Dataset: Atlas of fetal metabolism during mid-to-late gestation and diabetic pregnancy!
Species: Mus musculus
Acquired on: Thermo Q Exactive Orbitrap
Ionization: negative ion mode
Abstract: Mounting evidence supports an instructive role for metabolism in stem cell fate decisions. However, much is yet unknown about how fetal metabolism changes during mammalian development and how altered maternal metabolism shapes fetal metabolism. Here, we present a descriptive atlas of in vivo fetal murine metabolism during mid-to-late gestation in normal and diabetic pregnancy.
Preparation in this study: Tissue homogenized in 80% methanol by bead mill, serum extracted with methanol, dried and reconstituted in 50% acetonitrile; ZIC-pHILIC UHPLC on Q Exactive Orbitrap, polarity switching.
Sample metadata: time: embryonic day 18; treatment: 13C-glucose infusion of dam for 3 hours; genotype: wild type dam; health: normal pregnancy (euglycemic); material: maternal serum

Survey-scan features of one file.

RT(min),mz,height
3.91,184.9664,5.8e4
3.91,187.9982,5.3e4
3.91,222.9902,4.5e4
3.91,190.0163,4.4e4
3.91,210.0428,4.3e4
3.91,377.1040,3.9e4
3.91,417.9585,3.9e4
3.91,197.0569,2.3e4
3.91,240.1421,1.7e4
3.91,341.9779,1.7e4
3.97,298.1046,3.5e5
3.97,103.0494,2.3e5
3.97,103.0280,1.8e5
3.97,103.0104,1.5e5
3.97,147.0645,1.4e5
3.97,72.9915,1.2e5
3.97,103.0420,1.2e5
3.97,120.0108,7.8e4
3.97,164.0563,6.9e4
3.97,181.0770,5.3e4
3.97,239.9958,5.0e4
3.97,166.0410,4.7e4
3.97,326.1229,4.3e4
3.97,219.1053,3.7e4
3.97,357.0059,3.0e4
3.97,167.0157,2.9e4
3.97,215.0717,2.8e4
4.02,183.0411,4.5e5
4.02,355.0140,9.2e4
4.02,216.0861,7.4e4
4.02,164.0627,5.4e4
4.02,177.0751,4.8e4
4.02,235.0712,4.8e4
4.02,410.0854,4.1e4
4.02,181.1136,3.7e4
4.02,332.1429,2.9e4
4.02,289.1392,2.4e4
4.02,137.0258,2.2e4
4.07,88.9999,4.0e5
4.07,103.0268,2.4e5
4.07,92.0415,1.7e5
4.07,139.0495,1.5e5
4.07,338.0353,1.3e5
4.07,163.0384,1.3e5
4.07,103.0346,1.2e5
4.07,203.0310,9.6e4
4.07,103.0412,9.3e4
4.07,182.8953,7.2e4
4.07,150.0213,5.7e4
4.07,215.1273,5.6e4
4.07,179.0099,5.3e4
4.07,351.1307,5.1e4
4.07,156.1012,4.7e4
4.07,298.1587,4.3e4
4.07,199.0266,3.9e4
4.07,166.0387,3.7e4
4.07,425.1183,3.1e4
4.07,165.9965,2.6e4
4.07,411.1068,2.5e4
4.07,134.0455,2.3e4
4.07,372.0358,2.3e4
4.07,305.0546,2.3e4
4.07,244.1176,2.2e4
4.07,381.0103,1.8e4
4.12,256.9180,2.6e5
4.12,147.0434,1.3e5
4.12,258.9143,9.8e4
4.12,279.0666,9.2e4
4.12,392.1365,8.9e4
4.12,296.0984,7.3e4
4.12,412.1010,6.6e4
4.12,292.1388,5.8e4
4.12,299.1232,4.5e4
4.12,312.0711,3.0e4
4.12,248.0526,2.8e4
4.12,165.0674,2.0e4
4.12,225.1117,2.0e4
4.18,84.9496,5.1e5
4.18,89.0283,5.1e5
4.18,201.0559,4.2e5
4.18,327.0220,2.7e5
4.18,90.0362,1.7e5
4.18,103.0507,1.4e5
4.18,174.0391,9.2e4
4.18,188.8957,9.1e4
4.18,294.0403,8.3e4
4.18,190.8929,6.4e4
4.18,427.1333,5.8e4
4.18,164.0949,5.0e4
4.18,243.0608,4.5e4
4.18,148.0597,4.3e4
4.18,160.0385,3.9e4
4.18,267.0584,3.9e4
4.18,317.0154,3.8e4
4.18,218.9951,3.5e4
4.18,182.9794,3.5e4
4.18,166.0295,3.0e4
4.18,110.0231,2.5e4
4.23,89.0186,3.0e5
4.23,90.0344,2.0e5
4.23,90.0031,1.7e5
4.23,206.0450,1.1e5
4.23,333.9988,8.9e4
4.23,122.9658,7.0e4
4.23,328.0435,5.5e4
4.23,167.0522,2.6e4
4.23,408.1388,2.6e4
4.28,89.0170,5.6e5
4.28,189.0538,5.6e5
4.28,89.0269,3.6e5
4.28,188.0502,2.0e5
4.28,239.0385,1.4e5
4.28,115.0188,9.3e4
4.28,179.0544,7.5e4
4.28,103.0118,7.2e4
4.28,172.0599,4.7e4
4.28,184.9858,3.8e4
4.28,74.0229,3.7e4
4.28,377.1403,3.3e4
4.28,261.1480,2.5e4
4.28,250.1435,2.5e4
4.33,193.0607,3.7e5
4.33,92.0087,3.2e5
4.33,90.0352,3.0e5
4.33,199.0363,2.1e5
4.33,90.0287,1.7e5
4.33,92.0374,1.3e5
4.33,192.0654,1.1e5
4.33,200.0596,1.0e5
4.33,93.0337,9.4e4
4.33,115.0018,8.3e4
4.33,236.0923,8.0e4
4.33,410.1547,7.5e4
4.33,237.0893,7.0e4
4.33,112.9593,5.5e4
4.33,188.9846,5.2e4
4.33,241.1009,4.2e4
4.33,114.0225,4.0e4
4.33,290.9909,3.9e4
4.33,282.0767,3.7e4
4.33,165.0210,3.5e4
4.33,350.1075,3.3e4
4.33,339.0805,3.3e4
4.33,334.0250,2.9e4
4.33,96.9831,2.9e4
4.33,118.0289,2.8e4
4.33,166.9557,2.5e4
4.38,233.0823,2.8e5
4.38,263.0218,2.4e5
4.38,92.0440,2.0e5
4.38,92.0453,2.0e5
4.38,167.0559,1.7e5
4.38,71.0122,1.5e5
4.38,239.0910,1.0e5
4.38,358.1491,8.3e4
4.38,174.0756,7.6e4
4.38,192.9966,7.1e4
4.38,232.0859,6.6e4
4.38,149.0542,6.2e4
4.38,269.9778,5.1e4
4.38,366.9611,4.1e4
4.38,133.0296,4.1e4
4.38,182.9292,3.8e4
4.38,94.9890,3.2e4
4.38,164.9533,2.2e4
4.38,94.0483,2.2e4
4.43,89.0110,5.2e5
4.43,250.0374,1.9e5
4.43,270.9741,1.9e5
4.43,226.0818,1.6e5
4.43,168.0484,1.3e5
4.43,287.9883,1.1e5
4.43,291.9947,1.1e5
4.43,188.0594,1.0e5
4.43,236.0842,7.4e4
4.43,162.0213,6.7e4
4.43,142.0855,6.3e4
4.43,238.0909,5.3e4
4.43,293.1746,4.8e4
4.43,167.0639,4.4e4
4.43,290.9984,3.3e4
4.43,152.0700,2.7e4
4.43,315.0540,2.1e4
4.49,221.0107,5.1e5
4.49,288.9845,3.9e5
4.49,224.0209,3.3e5
4.49,172.9562,2.5e5
4.49,170.9952,2.3e5
4.49,291.0880,1.9e5
4.49,130.1013,1.7e5
4.49,387.0749,1.5e5
4.49,222.0142,1.4e5
4.49,219.0759,1.1e5
4.49,223.0176,1.1e5
4.49,182.9539,7.1e4
4.49,223.0378,6.5e4
4.49,192.0319,6.1e4
4.49,294.0978,6.1e4
4.49,164.0337,6.0e4
4.49,103.0284,5.9e4
